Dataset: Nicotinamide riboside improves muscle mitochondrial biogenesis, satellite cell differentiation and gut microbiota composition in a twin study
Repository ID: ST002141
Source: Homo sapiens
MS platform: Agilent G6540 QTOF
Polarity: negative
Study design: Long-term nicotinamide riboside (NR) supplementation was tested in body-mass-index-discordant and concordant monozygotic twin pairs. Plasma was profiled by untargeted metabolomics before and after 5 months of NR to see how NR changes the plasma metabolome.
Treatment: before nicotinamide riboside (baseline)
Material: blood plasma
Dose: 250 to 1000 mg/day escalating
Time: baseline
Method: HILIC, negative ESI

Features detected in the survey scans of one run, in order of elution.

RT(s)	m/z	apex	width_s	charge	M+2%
136	716.994	8.0e2	5	-	-
136	789.007	9.1e2	48	-	-
136	809.004	8.9e2	19	-	-
136	442.993	8.6e2	7	-	-
136	302.988	8.5e2	15	-	-
136	570.991	8.3e2	7	-	-
137	538.994	8.9e2	23	-	-
137	346.992	8.6e2	14	-	-
137	399.000	8.5e2	6	-	-
137	693.002	8.2e2	40	-	-
137	518.995	8.1e2	4	-	-
137	388.996	1.0e3	35	-	-
137	644.998	1.0e3	26	-	-
137	436.993	9.9e2	15	-	-
137	452.998	9.5e2	10	-	-
137	717.001	9.3e2	4	-	-
137	648.998	9.0e2	13	-	-
137	354.991	9.0e2	20	-	-
137	118.992	8.8e2	18	-	-
137	312.993	8.6e2	4	-	-
137	817.003	8.1e2	21	-	-
138	466.997	1.2e3	23	-	-
138	496.993	1.1e3	23	-	-
138	440.993	1.0e3	7	-	-
138	622.994	1.0e3	21	-	-
138	651.001	9.9e2	37	-	-
138	632.995	8.9e2	18	-	-
138	572.997	8.7e2	7	-	-
138	695.009	8.5e2	5	-	-
139	408.996	1.0e3	15	-	-
139	416.997	1.0e3	15	-	-
139	578.999	9.9e2	51	-	-
139	418.991	9.8e2	7	-	-
139	600.999	9.4e2	32	-	-
139	495.003	8.9e2	9	-	-
139	426.986	8.4e2	9	-	-
139	526.995	1.0e3	28	-	-
139	706.999	9.1e2	4	-	-
139	583.004	9.0e2	10	-	-
139	454.991	8.4e2	8	-	-
140	657.000	9.6e2	17	-	-
140	562.999	9.5e2	14	-	-
140	593.000	9.1e2	25	-	-
140	728.995	8.0e2	11	-	-
140	382.994	1.2e3	11	-	-
140	384.995	1.1e3	19	-	-
140	570.999	8.8e2	10	-	-
140	614.991	8.8e2	10	-	-
140	386.992	8.5e2	6	-	-
141	682.998	1.0e3	13	-	-
141	616.991	9.4e2	6	-	-
141	765.005	8.2e2	17	-	-
142	336.990	1.1e3	11	-	-
142	549.000	1.0e3	16	-	-
142	849.003	8.7e2	24	-	-
142	647.005	8.3e2	6	-	-
142	519.001	8.0e2	7	-	-
142	452.993	1.1e3	6	-	-
142	655.002	1.0e3	15	-	-
142	761.012	1.0e3	6	-	-
142	462.990	9.0e2	7	-	-
142	468.998	8.9e2	6	-	-
142	553.002	8.1e2	6	-	-
143	318.985	1.3e3	3	-	-
143	631.001	1.0e3	26	-	-
143	827.005	8.3e2	22	-	-
143	638.995	8.1e2	10	-	-
144	506.997	1.2e3	32	-	-
144	598.994	8.7e2	6	-	-
144	498.999	1.1e3	13	-	-
144	248.962	9.8e2	39	-	-
144	544.995	9.5e2	17	-	-
144	462.996	8.8e2	11	-	-
144	274.995	8.7e2	8	-	-
144	392.996	8.3e2	3	-	-
145	421.001	1.1e3	4	-	-
145	681.006	1.0e3	6	-	-
145	737.005	9.9e2	6	-	-
145	396.991	9.6e2	12	-	-
145	340.995	9.1e2	10	-	-
145	444.989	8.9e2	10	-	-
145	560.995	8.8e2	12	-	-
145	660.994	8.5e2	5	-	-
145	721.002	8.2e2	10	-	-
145	929.000	8.1e2	18	-	-
145	512.998	9.3e2	11	-	-
145	670.997	8.9e2	8	-	-
145	738.993	8.0e2	11	-	-
146	434.993	1.0e3	12	-	-
147	440.993	1.0e3	4	-	-
147	651.005	8.6e2	12	-	-
147	307.000	1.2e3	7	-	-
147	574.999	1.2e3	20	-	-
147	410.990	1.0e3	5	-	-
147	558.992	9.7e2	25	-	-
147	616.994	9.5e2	8	-	-
147	582.998	9.3e2	43	-	-
147	510.995	8.9e2	12	-	-
147	550.988	8.8e2	5	-	-
147	564.991	8.8e2	7	-	-
147	672.997	8.6e2	18	-	-
148	368.990	1.1e3	40	-	-
148	570.993	9.9e2	4	-	-
148	650.994	9.5e2	13	-	-
148	758.998	9.5e2	17	-	-
148	334.989	1.2e3	6	-	-
148	508.999	1.1e3	10	-	-
148	465.000	1.0e3	24	-	-
148	442.994	8.9e2	40	-	-
148	398.997	8.6e2	7	-	-
148	633.000	8.5e2	22	-	-
148	779.008	8.5e2	5	-	-
148	479.004	8.2e2	10	-	-
149	488.996	1.1e3	17	-	-
149	340.999	1.1e3	5	-	-
149	502.998	1.0e3	18	-	-
149	674.999	1.0e3	25	-	-
149	667.002	1.0e3	20	-	-
149	364.994	9.9e2	7	-	-
149	678.994	9.5e2	7	-	-
149	362.990	8.8e2	6	-	-
149	702.997	8.8e2	24	-	-
149	610.990	8.6e2	4	-	-
149	342.986	8.5e2	5	-	-
149	618.999	8.5e2	29	-	-
149	795.002	8.4e2	16	-	-
149	663.003	8.1e2	32	-	-
149	747.002	8.1e2	17	-	-
149	869.005	8.0e2	27	-	-
150	422.997	1.0e3	23	-	-
150	615.000	1.0e3	50	-	-
150	781.001	1.0e3	15	-	-
150	360.995	9.9e2	17	-	-
150	450.997	9.9e2	7	-	-
150	296.997	9.5e2	12	-	-
150	274.990	9.4e2	9	-	-
150	514.993	9.2e2	3	-	-
150	396.997	9.2e2	5	-	-
150	626.999	8.9e2	28	-	-
150	695.001	8.6e2	10	-	-
150	446.998	8.5e2	6	-	-
150	412.997	8.5e2	17	-	-
150	860.999	8.2e2	12	-	-
150	682.995	8.1e2	6	-	-
150	226.994	1.2e3	21	-	-
150	500.995	1.0e3	46	-	-
150	292.988	1.0e3	19	-	-
150	498.995	9.7e2	18	-	-
150	532.997	9.6e2	17	-	-
150	584.996	9.4e2	12	-	-
150	367.000	9.3e2	6	-	-
150	130.992	9.2e2	61	-	-
150	654.999	9.2e2	17	-	-
150	658.999	9.0e2	10	-	-
150	823.007	8.9e2	39	-	-
150	405.000	8.8e2	6	-	-
150	590.999	8.5e2	4	-	-
150	829.018	8.4e2	4	-	-
150	757.005	8.1e2	13	-	-
150	881.009	8.1e2	6	-	-
151	494.998	1.2e3	4	-	-
151	518.996	1.1e3	4	-	-
151	382.997	1.1e3	26	-	-
151	634.999	1.0e3	41	-	-
151	256.988	1.0e3	13	-	-
151	685.001	1.0e3	48	-	-
151	379.001	1.0e3	12	-	-
151	316.989	9.9e2	31	-	-
151	524.995	9.7e2	51	-	-
151	885.551	9.7e2	4	-	-
151	438.997	9.6e2	17	-	-
151	476.995	9.5e2	12	-	-
151	437.001	9.4e2	6	-	-
151	298.996	8.9e2	56	-	-
151	550.998	8.7e2	7	-	-
151	320.989	8.7e2	6	-	-
151	304.988	8.6e2	5	-	-
151	236.982	8.5e2	4	-	-
151	334.994	8.1e2	14	-	-
151	572.993	8.1e2	6	-	-
152	344.986	1.1e3	17	-	-
152	113.988	1.0e3	9	-	-
152	430.997	1.0e3	18	-	-
152	700.995	1.0e3	17	-	-
152	354.992	9.5e2	13	-	-
152	1033.992	9.5e2	35	-	-
152	665.000	9.4e2	17	-	-
152	638.997	9.1e2	14	-	-
152	556.989	8.8e2	10	-	-
152	346.995	8.7e2	9	-	-
152	561.003	8.6e2	11	-	-
152	394.986	8.2e2	8	-	-
152	793.009	8.2e2	13	-	-
152	673.001	8.2e2	13	-	-
152	350.995	1.3e3	13	-	-
152	448.994	1.0e3	29	-	-
152	370.995	1.0e3	51	-	-
152	201.035	9.4e2	4	-	-
152	648.995	9.1e2	42	-	-
152	414.996	8.9e2	16	-	-
